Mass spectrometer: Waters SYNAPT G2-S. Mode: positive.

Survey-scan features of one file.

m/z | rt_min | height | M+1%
814.574 | 12.33 | 2.4e3 | -
799.668 | 12.38 | 8.4e3 | -
691.960 | 12.38 | 2.6e3 | -
513.323 | 12.38 | 2.5e3 | -
773.651 | 12.43 | 5.8e3 | -
409.279 | 12.49 | 4.3e3 | -
464.836 | 12.49 | 4.1e3 | -
241.204 | 12.49 | 2.4e3 | -
114.111 | 12.54 | 3.2e3 | -
715.544 | 12.54 | 2.6e3 | -
133.068 | 12.54 | 2.3e3 | -
266.161 | 12.61 | 3.1e3 | -
215.091 | 12.61 | 2.6e3 | -
129.103 | 12.61 | 2.2e3 | -
604.525 | 12.66 | 3.4e3 | -
289.253 | 12.72 | 2.6e3 | -
464.334 | 12.77 | 7.7e3 | -
587.868 | 12.77 | 3.3e3 | -
719.946 | 12.82 | 2.7e3 | -
260.094 | 12.82 | 2.4e3 | -
491.373 | 12.87 | 2.7e3 | -
683.500 | 12.92 | 8.3e3 | -
503.308 | 12.92 | 2.8e3 | -
225.179 | 12.97 | 2.9e3 | -
168.048 | 12.97 | 2.7e3 | -
133.102 | 12.97 | 2.4e3 | -
187.060 | 13.02 | 1.5e4 | -
555.353 | 13.10 | 2.9e3 | -
103.956 | 13.10 | 2.7e3 | -
229.141 | 13.15 | 1.5e4 | -
325.273 | 13.15 | 2.5e3 | -
569.432 | 13.20 | 5.6e3 | -
601.875 | 13.20 | 3.2e3 | -
489.314 | 13.20 | 3.0e3 | -
727.449 | 13.30 | 3.6e3 | -
683.924 | 13.30 | 3.2e3 | -
639.899 | 13.30 | 3.1e3 | -
719.445 | 13.35 | 3.7e3 | -
660.439 | 13.35 | 3.7e3 | -
711.504 | 13.45 | 1.6e4 | 73
770.047 | 13.45 | 1.4e4 | 59
756.031 | 13.45 | 6.2e3 | -
777.544 | 13.45 | 5.5e3 | -
513.384 | 13.45 | 5.4e3 | -
857.601 | 13.45 | 4.2e3 | -
556.441 | 13.45 | 3.9e3 | -
799.557 | 13.45 | 3.7e3 | -
733.521 | 13.50 | 1.5e4 | 65
430.389 | 13.50 | 1.4e4 | 31
791.559 | 13.50 | 1.4e4 | 72
557.412 | 13.50 | 1.2e4 | -
535.400 | 13.50 | 9.1e3 | -
388.393 | 13.50 | 8.2e3 | -
964.712 | 13.50 | 7.2e3 | -
1052.765 | 13.50 | 7.0e3 | -
814.073 | 13.50 | 6.9e3 | -
1008.738 | 13.50 | 6.8e3 | -
1096.791 | 13.50 | 6.3e3 | -
1140.817 | 13.50 | 6.2e3 | -
876.658 | 13.50 | 5.8e3 | -
1184.843 | 13.50 | 5.6e3 | -
832.633 | 13.50 | 5.3e3 | -
563.412 | 13.50 | 5.2e3 | -
584.928 | 13.50 | 5.2e3 | 106
529.370 | 13.50 | 5.0e3 | -
251.047 | 13.50 | 4.9e3 | -
836.085 | 13.50 | 4.6e3 | -
491.373 | 13.50 | 4.4e3 | -
1168.849 | 13.58 | 1.7e4 | 63
1124.821 | 13.58 | 1.7e4 | 62
527.401 | 13.58 | 1.6e4 | 51
607.442 | 13.58 | 6.7e3 | -
503.323 | 13.58 | 6.0e3 | -
920.685 | 13.58 | 5.6e3 | -
496.876 | 13.58 | 5.5e3 | -
606.941 | 13.58 | 5.1e3 | -
714.475 | 13.58 | 4.3e3 | -
556.384 | 13.58 | 4.3e3 | -
670.451 | 13.58 | 4.3e3 | -
607.466 | 13.63 | 1.7e4 | 46
904.691 | 13.63 | 1.7e4 | -
860.665 | 13.63 | 1.6e4 | 51
505.388 | 13.63 | 9.6e3 | -
540.901 | 13.63 | 7.7e3 | 70
455.338 | 13.63 | 7.4e3 | -
279.159 | 13.63 | 7.0e3 | -
906.684 | 13.63 | 5.7e3 | -
673.486 | 13.63 | 5.2e3 | -
656.533 | 13.63 | 4.7e3 | -
744.579 | 13.63 | 4.6e3 | -
397.325 | 13.63 | 4.6e3 | -
429.376 | 13.63 | 4.5e3 | -
261.148 | 13.63 | 4.0e3 | -
275.164 | 13.68 | 1.5e4 | -
393.298 | 13.68 | 1.2e4 | -
783.572 | 13.68 | 1.2e4 | -
772.612 | 13.68 | 1.1e4 | 54
391.284 | 13.68 | 1.1e4 | -
113.133 | 13.68 | 1.0e4 | -
728.591 | 13.68 | 9.8e3 | 51
